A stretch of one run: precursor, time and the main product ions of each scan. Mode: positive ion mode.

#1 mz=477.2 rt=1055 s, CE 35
              mz    intensity (%)
           301.0              100
           302.0               17
           313.8                1
           324.9                4
           361.0                1
           383.0                1
           418.0                1
           428.9                1
           429.9                2
           430.8                6
           435.9                2
           437.9                4
           440.9                1
           457.9                2
           458.9                2
           459.1                1
           460.0                2
           463.9                1

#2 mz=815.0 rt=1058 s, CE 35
              mz    intensity (%)
           242.0               15
           343.9               15
           345.9               23
           347.9                6
           437.9               91
           438.9               11
           439.9              100
           440.9               11
           441.9               17
           455.5                6
           457.5                9
           531.8               10
           533.6               11
           533.9               21
           535.9                5
           618.9                7
           619.1                7
           682.7                6

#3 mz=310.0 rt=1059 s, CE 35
              mz    intensity (%)
           176.9               11
           201.9               17
           203.8               20
           207.9                7
           209.0                8
           209.9                6
           211.0                7
           244.0               38
           245.0               30
           245.9               70
           247.0               21
           266.8               11
           267.8               72
           268.7                6
           268.9                7
           280.9               13
           281.8              100
           282.9               14

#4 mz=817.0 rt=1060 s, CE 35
              mz    intensity (%)
           241.9               13
           244.0                6
           343.9                7
           346.0               15
           347.9                6
           437.9               37
           438.8                9
           439.9              100
           440.9               17
           441.9               51
           443.9                9
           457.7                8
           533.9               14
           534.8                5
           535.9                8
           619.0                6
           679.7                6
           786.3                6

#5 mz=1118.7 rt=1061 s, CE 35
              mz    intensity (%)
           630.4               11
           811.0               11
           811.4               13
           919.0               16
          1004.6               10
          1015.1               11
          1021.8               12
          1043.6               12
          1046.8               14
          1053.0               12
          1071.9               12
          1078.8               14
          1082.8               10
          1093.6               10
          1099.3               15
          1100.6               10
          1100.9               22
          1101.2              100

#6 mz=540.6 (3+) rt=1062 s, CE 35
              mz    intensity (%)
           491.0               13
           491.4               16
           493.0                8
           497.7                5
           497.9                5
           498.2                5
           509.5               17
           525.3                7
           525.7                6
           582.6                4
           582.8                4
           583.0                4
           680.0                6
           680.2                5
           736.3              100
           736.8               81
           737.3               36
           737.8                7

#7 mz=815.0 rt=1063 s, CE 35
              mz    intensity (%)
           242.0                7
           244.0                6
           343.9               15
           345.9               26
           347.9                6
           437.9               91
           438.9               13
           439.8              100
           440.9               11
           441.8               22
           457.2               10
           457.6                7
           531.9               11
           532.1               12
           533.9               24
           617.1                6
           618.9                8
           619.1                8

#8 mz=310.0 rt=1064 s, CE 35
              mz    intensity (%)
           174.9                6
           176.9                9
           201.9               12
           203.9               24
           207.9                6
           209.0               11
           211.0                5
           244.0               31
           245.0               20
           245.9               65
           247.0               16
           266.9                5
           267.9               57
           268.8                7
           269.1                6
           280.9               14
           281.9              100
           282.9               12

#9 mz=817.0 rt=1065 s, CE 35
              mz    intensity (%)
           242.0                8
           243.9                6
           343.9                9
           345.9               18
           347.8               14
           437.9               35
           438.9                7
           439.9              100
           440.9               15
           441.9               45
           442.9                8
           457.5               10
           532.0                5
           533.8               13
           534.0               15
           535.9                8
           619.1                6
           802.3                5

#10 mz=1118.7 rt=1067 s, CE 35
              mz    intensity (%)
           665.5                9
           811.1               12
           811.8               19
           812.0               13
           833.1               10
           954.9               10
           958.0               12
           967.8               12
           974.8               15
           985.3               16
          1007.9               18
          1026.6               16
          1070.6               11
          1075.0               16
          1085.3               15
          1090.5               11
          1095.4                9
          1101.3              100

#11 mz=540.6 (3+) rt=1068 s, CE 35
              mz    intensity (%)
           491.1               21
           491.5               14
           491.8                8
           493.0                3
           497.6                5
           509.4               11
           509.7               12
           510.3                4
           525.4                9
           525.8                5
           526.0                5
           582.6                5
           679.6                6
           680.3                4
           736.3              100
           736.7               79
           737.2               43
           737.8                6

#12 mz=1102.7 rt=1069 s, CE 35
              mz    intensity (%)
           339.0                7
           485.1               12
           486.1                8
           486.3                8
           607.2               12
           647.2               24
           648.1               11
           665.2              100
           666.2               40
           667.2                7
           892.3               16
           893.5                8
          1043.4               37
          1044.1               10
          1044.4               21
          1083.6               19
          1084.5               11
          1084.7                8

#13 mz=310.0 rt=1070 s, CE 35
              mz    intensity (%)
           175.0                5
           176.9               11
           201.9               16
           203.9               23
           208.0                5
           209.0                8
           210.0                7
           239.9                5
           244.0               34
           245.0               19
           246.0               63
           247.0               18
           266.9                9
           267.8               63
           268.9                9
           281.0               12
           282.0              100
           282.9               13

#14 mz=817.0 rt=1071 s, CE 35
              mz    intensity (%)
           241.9                8
           343.8               11
           345.9               19
           348.0               11
           437.8               44
           438.8                9
           439.8              100
           440.8               16
           441.9               40
           442.8                5
           457.6                5
           531.7                6
           532.0                6
           533.9               16
           619.0                6
           736.7                5
           777.9                5
           786.2                7

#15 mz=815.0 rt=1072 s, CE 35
              mz    intensity (%)
           242.0                8
           244.0                7
           342.0                4
           343.9               11
           345.8               15
           437.9               74
           438.9               11
           439.9              100
           440.8               12
           441.8               21
           455.4                6
           457.6                6
           531.9               12
           533.9               12
           616.9                8
           619.0                9
           738.8                4
           790.2                4

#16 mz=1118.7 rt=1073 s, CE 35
              mz    intensity (%)
           554.3               14
           574.8               12
           616.6               17
           654.2               13
           661.3               18
           665.2               19
           729.9               22
           797.1               20
           810.9               15
           811.3               28
           874.8               14
           923.9               20
           973.2               22
          1011.2               32
          1062.6               19
          1100.9               44
          1101.2               72
          1101.4              100

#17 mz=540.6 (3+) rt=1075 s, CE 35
              mz    intensity (%)
           491.1               12
           491.4               13
           491.8                6
           497.6                4
           498.2                3
           509.4                9
           509.7               10
           525.5                7
           525.8                8
           582.5                3
           582.7                3
           583.1                3
           679.8                3
           680.3                3
           736.3              100
           736.7               66
           737.3               27
           737.8                5

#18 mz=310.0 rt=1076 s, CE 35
              mz    intensity (%)
           176.9                6
           201.9               12
           202.8                4
           203.9               26
           208.0                5
           209.0               10
           210.9                5
           239.9                5
           244.0               38
           245.0               21
           246.0               68
           246.9               14
           266.9                9
           267.8               64
           268.8                8
           281.0               14
           281.9              100
           282.9               14

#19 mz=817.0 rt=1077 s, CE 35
              mz    intensity (%)
           241.9                7
           244.0                7
           343.9               17
           345.8               20
           347.7                7
           348.0                8
           437.9               43
           438.9               13
           439.8              100
           440.9               13
           441.9               42
           443.8                7
           457.4                8
           532.0                7
           533.8               13
           534.0               14
           536.0                9
           736.3                6

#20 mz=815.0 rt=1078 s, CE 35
              mz    intensity (%)
           242.0               11
           243.9                4
           344.0               13
           345.9               16
           438.0               79
           439.0               12
           439.8              100
           440.7                6
           440.9                5
           441.8               20
           455.4                7
           457.4                7
           457.6                6
           531.8               11
           532.0                8
           534.0               13
           619.0                8
           682.3                5

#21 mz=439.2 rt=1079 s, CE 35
              mz    intensity (%)
           139.9                3
           144.9                9
           162.9               14
           259.9              100
           260.8                4
           261.1                6
           288.7                4
           289.0                3
           324.8               34
           325.8                4
           373.1                4
           392.9                3
           421.1                3
           421.4                3
           421.8                7
           422.0                7
           422.2                7
           429.1                3

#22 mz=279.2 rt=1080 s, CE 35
              mz    intensity (%)
           141.8                1
           142.0                1
           145.0                1
           162.8                3
           180.0               10
           230.6                2
           236.9                2
           260.8                1
           261.0                2
           262.0              100
           263.0               12

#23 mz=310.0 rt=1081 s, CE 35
              mz    intensity (%)
           176.9                5
           179.9                6
           201.9               11
           203.9               18
           208.0                6
           209.1               10
           209.9                5
           210.1                4
           244.0               28
           245.0               14
           246.0               58
           247.0               20
           266.9                5
           267.9               52
           268.9               10
           280.9                9
           281.9              100
           282.9               11

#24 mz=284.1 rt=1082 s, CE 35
              mz    intensity (%)
           183.9               15
           184.1               15
           184.9              100
           201.5               71
           201.8               19
           202.5               19
           208.9               15
           220.7               18
           233.6               27
           234.1               19
           239.9               65
           240.8               16
           243.0               15
           265.0               23
           265.9               19
           266.9               28
           274.1               18
           276.1               20

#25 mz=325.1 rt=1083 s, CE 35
              mz    intensity (%)
           184.9               13
           194.0                4
           224.9                3
           226.9                5
           238.4                4
           244.1                3
           268.1              100
           269.1               18
           279.9               10
           281.9               19
           294.9                4
           303.1                4
           305.9                8
           306.9                8
           307.2                5
           307.8                4
           315.1                3
           317.1                3

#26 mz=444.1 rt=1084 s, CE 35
              mz    intensity (%)
           282.0               62
           283.0               10
           293.0               47
           293.5               13
           293.9               11
           294.1                7
           304.9                8
           311.9               11
           312.5               15
           313.0               12
           314.1               10
           346.8               11
           347.1               18
           363.0              100
           364.0               14
           373.9               20
           427.0                7
           428.9                7

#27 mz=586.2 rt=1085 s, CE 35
              mz    intensity (%)
           284.0               78
           284.9                2
           285.1                2
           323.9                5
           325.0              100
           326.0                5
           433.3                2
           452.2                3
           454.1                2
           454.7                2
           555.0                2
           555.7                2
           558.9                2
           567.0                2
           568.9                2
           573.8                3
           574.2                3
           576.5                2

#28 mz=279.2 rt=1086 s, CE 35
              mz    intensity (%)
           141.9                1
           145.0                1
           162.9                4
           180.0                6
           236.9                1
           262.0              100
           263.0               11

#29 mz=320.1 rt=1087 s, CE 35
              mz    intensity (%)
           108.9               13
           140.9              100
           180.0                7
           230.9                1
           238.1                5
           238.6                2
           248.9                2
           267.0               24
           278.9                2
           279.1                2
           301.1                2
           301.7                1
           302.8               47

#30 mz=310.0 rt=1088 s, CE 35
              mz    intensity (%)
           174.9                7
           176.8                8
           201.9               13
           203.7               12
           203.9               16
           209.0                7
           244.0               28
           244.9               16
           245.9               56
           246.9               14
           260.0                7
           266.8                9
           267.0                9
           267.8               62
           280.9               10
           281.9              100
           282.8               10
           283.0                8

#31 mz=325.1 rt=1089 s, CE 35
              mz    intensity (%)
           184.9               22
           212.0                2
           224.9                2
           254.7                3
           268.0              100
           269.1               19
           280.0                6
           281.9               11
           282.7                4
           282.9                6
           294.1                8
           295.0                4
           303.2                2
           306.1                4
           307.0                5
           308.0                4
           313.6                2
           317.3                4

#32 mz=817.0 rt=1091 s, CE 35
              mz    intensity (%)
           241.9                6
           343.9                9
           345.8               17
           346.0               14
           347.9                6
           437.9               33
           438.9                8
           439.2                6
           439.9              100
           440.9               16
           441.9               44
           457.3                6
           457.6                5
           531.9                6
           533.8                9
           534.0                8
           535.7                6
           535.9                5

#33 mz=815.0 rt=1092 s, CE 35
              mz    intensity (%)
           241.8               13
           343.9               15
           345.9               18
           437.8              100
           438.8               19
           439.9               90
           440.8                9
           441.0                9
           441.8               24
           442.0               25
           455.5                9
           457.2                9
           457.5                8
           531.7                7
           531.9                9
           533.8               15
           534.0               10
           619.0                9

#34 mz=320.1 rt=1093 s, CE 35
              mz    intensity (%)
           108.9               13
           141.0              100
           157.9                1
           180.0                7
           207.1                2
           230.9                1
           249.0                2
           266.9               21
           273.0                1
           278.9                2
           285.0                1
           301.0                2
           302.8               45

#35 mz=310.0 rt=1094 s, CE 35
              mz    intensity (%)
           148.9                8
           174.9                5
           176.9                7
           184.9                9
           201.9               13
           203.9               18
           208.0                7
           209.0               10
           244.0               32
           245.0               13
           246.0               64
           246.9               21
           266.9                9
           267.8               69
           269.0                8
           280.9               10
           281.9              100
           282.9               11

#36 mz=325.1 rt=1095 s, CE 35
              mz    intensity (%)
           185.0               16
           202.9                6
           212.0                3
           235.0                3
           268.1              100
           269.1               18
           270.1                4
           279.9                4
           281.6                3
           281.9               10
           283.0                5
           294.0                5
           295.1                5
           304.4                3
           306.9                7
           307.9                3
           315.0                4
           315.5                3

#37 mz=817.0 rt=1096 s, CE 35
              mz    intensity (%)
           242.1                9
           244.0                5
           343.9                9
           345.9               17
           347.8               11
           437.9               35
           438.9               11
           439.9              100
           441.0               20
           441.9               47
           442.8                5
           455.4                3
           457.4                4
           531.9                6
           532.8                4
           533.9               11
           536.0                6
           619.0                4

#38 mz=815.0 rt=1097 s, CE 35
              mz    intensity (%)
           241.9               10
           244.1                5
           343.9               15
           345.9               17
           437.8              100
           438.8               15
           439.0               14
           439.9               88
           440.9               10
           441.9               24
           455.5                4
           457.3                8
           457.7                5
           531.8               12
           533.8               20
           616.9                6
           619.0                8
           790.3                5

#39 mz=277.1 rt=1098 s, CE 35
              mz    intensity (%)
           126.9                1
           140.0                4
           145.0                5
           162.9               18
           180.0               21
           223.8                1
           237.0                2
           260.0              100
           261.0                4

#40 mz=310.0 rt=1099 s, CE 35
              mz    intensity (%)
           148.9               18
           177.0                7
           185.0               26
           201.9               13
           203.9               19
           208.0                7
           209.0               12
           209.9                6
           243.9               30
           244.9               20
           246.0               71
           246.9               18
           266.8                8
           267.8               66
           268.7                6
           280.9               11
           281.9              100
           283.0               15

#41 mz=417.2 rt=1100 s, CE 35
              mz    intensity (%)
           189.9                2
           238.4                2
           239.0                1
           255.0              100
           256.0                6
           286.8                8
           287.5                3
           287.9                3
           288.5                1
           367.9                5
           368.4                1

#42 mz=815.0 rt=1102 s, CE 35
              mz    intensity (%)
           242.0               10
           343.5                4
           343.9                9
           345.9               12
           348.0                4
           437.9               81
           438.9               11
           439.9              100
           440.9                6
           441.9               21
           455.4                5
           457.3                4
           457.6                6
           531.7                9
           531.9               11
           533.9               12
           617.0                6
           619.1                5

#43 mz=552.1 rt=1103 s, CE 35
              mz    intensity (%)
           231.0                8
           306.0                8
           307.0                2
           317.0                5
           324.1                4
           333.9              100
           334.9               13
           405.0                2
           420.9                2
           421.3                3
           421.6                4
           421.9                3
           423.0               80
           423.9                9
           486.2                2
           529.7                2
           534.1               11
           535.1                3

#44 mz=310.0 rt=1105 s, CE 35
              mz    intensity (%)
           176.9                9
           184.9                7
           201.9               13
           203.9               20
           208.0                8
           208.9                9
           209.9                7
           243.9               34
           244.9               23
           246.0               67
           247.0               21
           266.8                9
           267.9               64
           268.8                7
           280.9               13
           281.9              100
           282.8               11
           283.0                9

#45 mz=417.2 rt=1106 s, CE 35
              mz    intensity (%)
           255.0              100
           256.0                6
           286.9                2
           368.0                1

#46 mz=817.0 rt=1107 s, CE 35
              mz    intensity (%)
           241.9                6
           343.9               10
           345.9               14
           347.8               10
           437.9               37
           438.8               10
           439.0                9
           439.9              100
           440.9               15
           441.8               43
           443.8                7
           457.4                7
           531.6                5
           531.8                7
           533.9               19
           535.9                9
           619.0                5
           777.8                5

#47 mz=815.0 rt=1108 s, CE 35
              mz    intensity (%)
           242.0               11
           343.8               24
           345.8               20
           347.8                6
           437.9               92
           438.7               10
           438.9                8
           439.2                6
           439.9              100
           440.9               13
           441.8               31
           455.5                8
           457.5                9
           457.8                6
           532.0               10
           533.9               17
           616.9                6
           619.1                8

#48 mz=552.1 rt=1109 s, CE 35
              mz    intensity (%)
           231.0                8
           306.0               10
           316.9                5
           324.1                7
           334.0              100
           334.9               15
           422.9               78
           423.6                5
           423.9                8
           425.5                2
           463.1                2
           490.6                3
           534.0               11
           535.1                4
           538.2                4
           538.6                3
           541.8                3
           542.3                5

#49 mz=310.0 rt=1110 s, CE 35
              mz    intensity (%)
           174.8                5
           176.9                8
           201.9               18
           203.0                7
           203.9               21
           204.9                4
           208.0                7
           208.9               10
           244.0               29
           245.0               24
           246.0               72
           247.0               24
           266.9                7
           267.9               60
           268.9                8
           280.9               14
           281.9              100
           282.8               11

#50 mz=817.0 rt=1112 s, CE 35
              mz    intensity (%)
           241.9                8
           244.0                6
           343.9                9
           345.9               16
           347.9                8
           437.9               36
           438.8                8
           439.9              100
           440.9               10
           441.9               47
           443.9                7
           457.5                6
           531.9                6
           534.0                9
           619.2                6
           621.0                5
           736.3                6
           786.3                5

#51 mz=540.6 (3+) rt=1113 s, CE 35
              mz    intensity (%)
           198.9                4
           491.1               17
           491.4               12
           491.9                4
           497.6                5
           498.3                4
           509.3                7
           509.7                7
           510.1                3
           522.0                3
           525.4                7
           525.7                7
           582.6                4
           680.3                7
           736.3              100
           736.8               63
           737.2               28
           737.8                7

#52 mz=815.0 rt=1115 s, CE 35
              mz    intensity (%)
           242.0                8
           244.0                6
           343.9               20
           345.9               16
           437.9               87
           438.8               14
           439.9              100
           440.9               12
           442.0               27
           455.5                6
           457.7                5
           531.8                9
           532.1                7
           533.9               14
           536.0                6
           616.9                7
           618.9                6
           738.7                5

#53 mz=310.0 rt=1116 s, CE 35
              mz    intensity (%)
           174.9                6
           176.8               12
           180.0                6
           201.9               12
           203.9               22
           208.0                6
           209.0               10
           243.9               34
           245.0               20
           245.9               76
           246.9               16
           266.8                7
           267.0                6
           267.8               61
           268.8                8
           281.0               13
           282.0              100
           282.9               11

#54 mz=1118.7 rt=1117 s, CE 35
              mz    intensity (%)
           536.0               11
           749.9               14
           772.4               10
           891.9               12
           931.0               25
           952.0               18
           987.4               17
          1002.8               16
          1035.7               11
          1051.6               15
          1064.3               10
          1077.5               12
          1081.1               11
          1094.1               13
          1100.8               15
          1101.4              100
          1102.7               13
          1102.8               13

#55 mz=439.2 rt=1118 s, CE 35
              mz    intensity (%)
           242.0               15
           260.0              100
           261.1                6
           324.9               14
           341.7                5
           393.0                5
           396.9               10
           417.5                5
           419.9                7
           420.1                9
           420.8                8
           421.0               11
           421.4               16
           422.1               73
           422.8                7
           423.0                6
           423.1                6
           428.3                9

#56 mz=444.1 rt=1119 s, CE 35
              mz    intensity (%)
           282.0              100
           283.0               21
           305.1                5
           313.9                5
           346.5                7
           347.0               21
           363.0               32
           364.0                9
           396.8                6
           398.0                5
           398.9               11
           399.2                5
           402.8                5
           425.1                5
           425.3                5
           426.0                5
           427.0                6
           428.9               12

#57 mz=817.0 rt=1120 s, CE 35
              mz    intensity (%)
           241.8                5
           343.9               11
           345.9               18
           347.8                7
           437.9               32
           438.9                9
           439.9              100
           441.0               19
           441.9               44
           443.0                4
           443.9                7
           457.3                8
           457.6               12
           531.7                7
           531.9                7
           533.8               10
           535.9                6
           618.9                7

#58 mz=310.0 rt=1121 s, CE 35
              mz    intensity (%)
           112.9                6
           176.9               11
           201.8               15
           203.9               28
           209.0               12
           210.0                7
           211.0                6
           243.9               34
           244.9               21
           245.9               78
           247.0               20
           266.8               10
           267.8               73
           268.8                8
           280.9               12
           281.9              100
           282.7                6
           283.0                9

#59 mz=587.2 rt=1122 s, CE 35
              mz    intensity (%)
           165.9               89
           166.9               36
           260.1               45
           271.1              100
           421.8               62
           421.9               64
           425.9               84
           441.0               51
           472.3               87
           472.5               52
           475.9               37
           487.8               40
           496.9               59
           555.2               65
           558.4               50
           563.7               65
           568.1               49
           574.1               48

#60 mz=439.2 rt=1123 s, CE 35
              mz    intensity (%)
           179.9                1
           242.0                6
           260.0              100
           261.0                3
           308.9                1
           317.1                2
           324.9               12
           359.6                2
           388.4                2
           393.0                1
           395.9                1
           420.0                1
           420.6                3
           421.1                6
           422.1               67
           423.0                4
           423.3                3
           424.6                1

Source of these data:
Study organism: Lotus japonicus
MS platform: LTQ-FT (Thermo Fisher Scientific)
Run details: tissue: stem; organism: Lotus japonicus; ecotype: B-129
Data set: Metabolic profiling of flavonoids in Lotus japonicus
